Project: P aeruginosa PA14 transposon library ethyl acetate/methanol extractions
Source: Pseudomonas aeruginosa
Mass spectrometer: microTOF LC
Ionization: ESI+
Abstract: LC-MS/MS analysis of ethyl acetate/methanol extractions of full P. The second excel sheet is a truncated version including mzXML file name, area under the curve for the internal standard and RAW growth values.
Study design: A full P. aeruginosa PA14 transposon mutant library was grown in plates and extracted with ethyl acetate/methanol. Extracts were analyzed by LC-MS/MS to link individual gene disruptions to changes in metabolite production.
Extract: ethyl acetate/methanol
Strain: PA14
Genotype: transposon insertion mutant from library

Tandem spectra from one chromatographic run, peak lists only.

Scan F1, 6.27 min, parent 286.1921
strong (>30%): 175.0632 176.0654 186.0580 188.0698 272.1946
medium (5-30%): 116.0503 146.0598 147.0633 157.0867 159.0741 173.0842 184.0706 192.0593 200.0735 202.0890 203.0870 214.0866 217.1565 258.1809 273.2114 284.3138

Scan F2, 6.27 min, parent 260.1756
strong (>30%): 147.0806 163.0538 175.0642 186.0562 187.0573 188.0727 230.1378 258.1414
medium (5-30%): 146.0672 177.0733

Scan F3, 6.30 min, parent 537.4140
strong (>30%): 118.0846 199.1548 242.1647 272.2040 283.2600 355.0801 363.2215 369.2023 407.1497 423.2932 444.1992 475.3838 495.2517 534.3791 535.3885

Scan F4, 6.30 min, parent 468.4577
strong (>30%): 311.2946 328.3275 368.3503 369.3510
medium (5-30%): 97.0615 102.0920 123.1240 128.1173 300.0336 312.2980 313.3044 329.3309 356.2221 367.9501 370.3662 388.7898 412.3925 426.1699 465.3557 466.5174

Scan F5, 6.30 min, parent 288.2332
strong (>30%): 175.0647 186.0577 272.2019 273.2108 286.1820
medium (5-30%): 120.0458 174.1338 176.0652 177.0477 188.0752 200.0771 201.0789 204.0963 230.1780 231.1407 258.1812 274.2163
weak (<5%): 105.0302 147.0662 148.1116 159.0739 172.0709 174.0536 189.0763 190.0944 199.0918 213.1734 217.1549 245.1825 260.1935 284.1739

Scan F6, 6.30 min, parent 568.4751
strong (>30%): 123.1157 368.3515
medium (5-30%): 102.0920 170.0618 202.1341 227.1978 244.1824 270.1782 284.1739 287.0716 311.2956 312.2825 315.1235 349.1716 369.3480
weak (<5%): 245.1495 313.3044 326.3095 441.3693 565.3598

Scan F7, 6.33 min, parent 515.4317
strong (>30%): 89.0062 143.0195
medium (5-30%): 73.0292 105.0004 115.0249 133.0405 135.1143 149.0592 161.0258 166.0952 221.2231 228.1401 239.2419 255.1545 257.2466 258.1409 275.2936 301.2268 302.1901 347.1850 369.3448 384.2656 456.3168
weak (<5%): 90.0108 123.1239 144.0746 145.0172 191.1678 219.1822 274.1421 276.2514 298.2694 331.1397 368.3410 370.2764 495.2512

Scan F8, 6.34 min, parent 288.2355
strong (>30%): 175.0660 186.0540 188.0686 272.2025 273.2106 286.1789
medium (5-30%): 110.0731 132.0498 134.0643 140.0484 146.0552 147.0583 158.0625 159.0657 162.0621 174.0862 184.0788 187.0487 189.0767 201.0742 202.0886 214.0861 215.0852 216.1391 222.7426 229.1617 230.1566 231.1634 243.1573 246.1782 256.1803 258.1849 265.0167 274.2191
weak (<5%): 176.0735 233.1738

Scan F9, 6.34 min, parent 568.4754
strong (>30%): 311.2945 368.3545 369.3533
medium (5-30%): 102.0971 123.1170 317.2426
weak (<5%): 95.0893 111.1322 175.0685 239.2374 241.1538 266.0762 270.1779 294.0573 312.1994 312.3045 320.3380 328.3268 331.8360 334.3370 357.1727 370.2518 370.3622 381.3350 390.1856 394.3715 395.3844 396.3794 438.6813 448.3459 514.4120 517.2639 529.3659 542.5279 552.5355 565.4286

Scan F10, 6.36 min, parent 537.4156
strong (>30%): 265.2564 369.2123 421.8771 495.0804 496.3015
medium (5-30%): 199.1633 267.9715 268.2742 283.2607 334.9897 445.2601 481.7969 497.3021 518.4672 534.4356 535.3544

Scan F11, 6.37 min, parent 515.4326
strong (>30%): 89.0060 143.0174 161.0263 257.2506
medium (5-30%): 83.0865 105.0021 106.9987 115.0229 117.0924 123.1096 133.0320 144.0209 145.1245 163.1510 165.0944 177.1660 187.1701 191.1147 193.1378 221.2324 239.2334 249.1672 258.2646 259.2478 269.1205 273.0769 275.2587 276.2671 311.2944 341.3189 387.2697 452.3628
weak (<5%): 168.1798 217.1652 301.2044 513.2845

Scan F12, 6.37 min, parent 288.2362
strong (>30%): 175.0634 186.0559 272.2049 286.1800
medium (5-30%): 146.0586 147.0736 158.0623 171.0186 172.0788 182.1036 187.0621 188.0701 197.0819 198.1392 200.0728 217.1370 231.1631 246.1479 273.2047
weak (<5%): 93.0411 119.0768 176.0648 202.0884 216.1425 230.1523 257.1740

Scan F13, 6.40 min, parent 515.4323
strong (>30%): 89.0060 143.0175 257.2501
medium (5-30%): 85.1029 97.1053 115.0218 119.0190 143.1059 144.0168 145.0093 161.0275 240.2437 259.2479 342.2027 368.3514
weak (<5%): 73.0346 81.0771 90.0047 109.1023 116.0225 138.1314 161.1140 166.0869 201.1924 211.0842 211.2509 221.2229 239.2431 247.1790 258.2540 286.1969 311.3100 349.2780 363.1721 385.3029 495.4209

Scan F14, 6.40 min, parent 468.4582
strong (>30%): 311.2961 368.3526
medium (5-30%): 328.3240 329.3348 369.3578 370.3513
weak (<5%): 84.0829 95.0872 102.0918 135.1142 161.1382 187.1178 195.1361 227.1301 249.1370 260.1723 312.2892 313.3037 325.1470 329.2052 338.3462 354.2991 366.3250 369.8346 383.3037 394.3765 408.2169 412.4001 437.3469 454.7791 466.7642

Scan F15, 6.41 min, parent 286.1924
strong (>30%): 175.0627 186.0550 202.0905
medium (5-30%): 85.0971 142.0618 147.0736 162.0538 174.0559 176.0712 184.0700 185.0745 187.0568 188.0694 189.0821 191.1764 198.0943 200.0730 201.0789 201.1743 204.0867 229.0746 284.3284

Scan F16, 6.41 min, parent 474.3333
strong (>30%): 250.0678 306.1226 362.1859
medium (5-30%): 116.0499 173.1340 191.1764 314.3087 363.1951 375.2970 418.2512 456.7930
weak (<5%): 148.1190 251.0623 252.0530 263.0693 307.1293 360.6984 419.2628 455.2821 470.4621 472.4411

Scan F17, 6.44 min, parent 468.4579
strong (>30%): 311.2915 368.3506
medium (5-30%): 312.3029 328.3182 369.3503 412.3820
weak (<5%): 102.0892 117.0751 123.1094 128.1096 129.1071 233.1634 250.0530 260.1545 314.0935 326.6538 329.3350 351.2219 354.3346 370.3490 373.3604 413.3839 424.2494 465.2889

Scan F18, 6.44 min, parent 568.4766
strong (>30%): 368.3510
medium (5-30%): 84.0887 102.0916 107.0842 123.1144 129.0998 149.1367 153.1277 247.2488 252.7615 261.2629 266.2627 281.0654 284.2912 294.0668 311.2974 328.3264 369.3547 370.3606 394.3578 524.3172 536.3091 565.3842
weak (<5%): 297.2853 312.3008 340.1066 354.3346 395.3932

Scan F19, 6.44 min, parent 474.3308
strong (>30%): 306.1212 362.1826
medium (5-30%): 96.0841 133.1063 163.1508 169.1564 174.0323 177.1658 205.1988 250.0686 251.0657 307.1140 313.3146 347.1367 363.1944 364.1886 402.0711 418.2360 419.2491 455.2407
weak (<5%): 249.2574

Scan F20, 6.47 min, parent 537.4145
strong (>30%): 496.2972 497.2983
medium (5-30%): 85.0970 95.0872 97.0989 146.0781 146.1706 197.0908 199.1452 239.2469 247.2391 262.7695 265.2654 275.1663 297.0923 299.1613 306.1359 308.1242 362.1925 363.1927 364.1930 369.1960 370.1041 370.2268 439.3751 492.4176 493.4789 495.2930 498.2916 534.3925

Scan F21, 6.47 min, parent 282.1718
strong (>30%): 226.0986
medium (5-30%): 69.0648 88.0801 95.0872 105.0691 107.0494 108.0959 112.1287 117.0752 120.0599 122.0581 123.0820 135.1215 143.0816 147.0349 148.0724 159.0735 163.1510 180.0879 183.0716 185.1091 198.0942 199.1003 206.0948 224.1060 225.9043 227.0975 228.1012 238.1046 238.8428 239.1314 247.2290 252.1077 254.1621 266.1299 267.1478

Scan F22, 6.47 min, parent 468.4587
strong (>30%): 311.2973 368.3532
medium (5-30%): 103.0924 110.1064 184.8837 312.2943 328.3220 369.3513
weak (<5%): 84.0771 85.0618 109.1055 123.1237 129.1145 137.1409 291.1784 313.2987 314.1008 315.1114 329.3201 370.3545 389.2791 404.4394 425.3140 465.3091 466.4136

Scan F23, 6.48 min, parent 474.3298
strong (>30%): 250.0607 306.1242 362.1920
medium (5-30%): 144.0897 172.1122 193.1555 251.0622 307.1323 347.3746 360.8435 363.1952 364.1733 370.3372 418.2494 419.2545 427.1614 435.2564 472.3566
weak (<5%): 174.0240 184.1650 212.1690 308.0906 316.0965 361.9644 410.4090

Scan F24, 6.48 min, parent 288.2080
strong (>30%): 175.0626 186.0580 286.1822
medium (5-30%): 146.0627 152.0465 176.0721 187.0631 188.0693 189.0803 192.0586 198.0853 200.0686 202.0882 214.1156 217.1087 269.1413
weak (<5%): 69.0701 134.0567 147.0705 156.0732 174.0534 190.0675 201.0748 232.1720 284.8372

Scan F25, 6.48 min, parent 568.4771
strong (>30%): 311.2972 368.3525 369.3514
medium (5-30%): 93.0718 95.0872 102.0982 107.0866 121.1093 123.1230 149.1291 153.1330 163.1510 181.1672 247.2391 248.2441 265.2538 283.2820 284.3021 289.0939 294.0583 302.1896 312.2931 328.3036 354.3349 394.3663 435.3495 568.4722
weak (<5%): 167.1399 213.1822 227.0435 266.1070 275.0606 282.1781 322.3828 442.4266 565.5402

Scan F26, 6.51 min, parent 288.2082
strong (>30%): 175.0635 186.0542 286.1838
medium (5-30%): 119.0838 133.0477 146.0551 147.0688 172.0789 174.0532 179.0715 184.0787 187.0481 188.0694 189.0799 200.0688 201.0673 202.0848 214.0974 228.0917 240.1351 285.2948
weak (<5%): 176.0697 271.0899

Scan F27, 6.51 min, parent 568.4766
strong (>30%): 311.2921 368.3539 369.3543
medium (5-30%): 81.0714 95.0872 102.0918 123.1197 124.1230 206.1864 265.2448 284.2952 294.0570 295.0663 312.2947 370.3674 394.3668 395.3644 525.3987 549.3483
weak (<5%): 211.0935 235.0949 286.1880 328.3154 330.3396 354.3351 450.4399 511.2649 527.2704 560.3080

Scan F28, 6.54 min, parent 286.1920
strong (>30%): 175.0640 186.0558
medium (5-30%): 88.0741 97.1052 117.0682 146.0609 147.0701 159.0734 160.0799 162.0617 174.0491 174.1417 176.0637 184.0771 185.1176 188.0715 189.0802 190.0850 192.0673 197.2517 198.2197 200.0784 202.0791 214.1150 216.0955 273.2136 284.1945 284.3096

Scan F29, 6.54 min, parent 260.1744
strong (>30%): 175.0646 176.0647 188.0757 258.1577
medium (5-30%): 133.0475 135.1288 145.0629 147.0637 173.0835 174.0576 186.0504 201.0837

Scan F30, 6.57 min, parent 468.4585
strong (>30%): 311.2974 368.3546
medium (5-30%): 149.0203 184.1739 312.3004 328.3231 369.3554 374.7665 453.6655
weak (<5%): 111.1187 123.1239 134.0864 195.9919 196.0722 256.2294 298.1812 329.3372 392.2910 399.3160 412.3875 449.2640 466.3929 466.5542

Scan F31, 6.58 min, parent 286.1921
strong (>30%): 175.0669 186.0533 188.0703 284.3019
medium (5-30%): 104.0525 109.0989 130.0766 146.0629 147.0696 148.0338 160.0523 172.0706 176.0930 183.1115 184.0750 187.0629 189.0773 193.0672 198.0855 200.0730 203.0956 226.1994 228.1207 258.1920

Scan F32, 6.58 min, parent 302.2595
strong (>30%): 91.0539 272.2070 286.2178 287.2290 288.2279
medium (5-30%): 148.1113 162.0539 174.0915 175.0890 182.0522 202.1339 212.2342 230.1416 237.1027 238.0065 244.1721 289.2351 300.2319

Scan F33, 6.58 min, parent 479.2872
strong (>30%): 97.0677 159.0255 172.1124 184.1653 201.1563 213.1638 225.1557 251.0524 296.0169 311.2990 323.2879 383.3539 424.2372 435.3101 437.2805 438.2674 453.2719 465.2785

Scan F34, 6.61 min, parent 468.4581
strong (>30%): 311.2975 328.3224 368.3525
medium (5-30%): 85.0620 102.0945 109.0991 257.1795 267.2631 293.1184 312.2981 313.3115 354.7919 356.2582 369.3523 370.3504 405.9673 412.3817 449.3322
weak (<5%): 295.9625 305.0892 330.3287 368.2029 368.9103 394.3773 426.2884 427.3004 466.3109 466.5450

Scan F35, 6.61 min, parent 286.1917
strong (>30%): 175.0644 186.0532
medium (5-30%): 115.0567 118.0638 141.9026 146.0554 147.0662 156.0577 159.0736 162.0542 174.0497 176.0688 178.1349 187.0572 188.0650 189.0802 202.0888 203.0868 273.2039 284.1851 284.3192

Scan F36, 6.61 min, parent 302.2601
strong (>30%): 191.0711 212.2345 215.1883 227.0826 272.2100 286.2161 287.2224 300.1963
medium (5-30%): 70.0697 148.1116 159.0740 172.0792 185.1009 202.0526 214.1237 230.1630 249.0671 259.1971 300.2430

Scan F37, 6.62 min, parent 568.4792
strong (>30%): 311.3015 368.3492
medium (5-30%): 123.1146 162.1028 286.1759 305.1672 328.3160 369.3492 450.4408 509.4516 566.3150
weak (<5%): 85.0973 102.0856 328.2006 354.3359 367.4202 457.2982

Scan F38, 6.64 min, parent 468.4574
strong (>30%): 311.2932 368.3527
medium (5-30%): 79.9734 81.0698 102.0941 116.0502 172.1149 257.2510 312.2998 313.3027 328.3211 369.3528 370.3540 425.2675
weak (<5%): 109.1124 184.1655 249.2683 259.1765 260.1728 286.0465 299.0848 310.3105 314.3039 329.3215 369.1737

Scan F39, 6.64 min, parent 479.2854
strong (>30%): 147.1203 179.1828 214.0584 306.3039 436.2554 437.2830 438.2866 460.4521 477.4227

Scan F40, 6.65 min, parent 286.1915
strong (>30%): 175.0620 186.0556
medium (5-30%): 88.0743 118.0707 132.0793 146.0606 147.0662 159.0739 174.0581 176.0652 183.0772 183.1807 184.0790 187.0616 188.0762 189.0711 198.0857 200.0685 201.1071 202.0888 214.0957 240.1405 256.1685 274.3323 284.2971
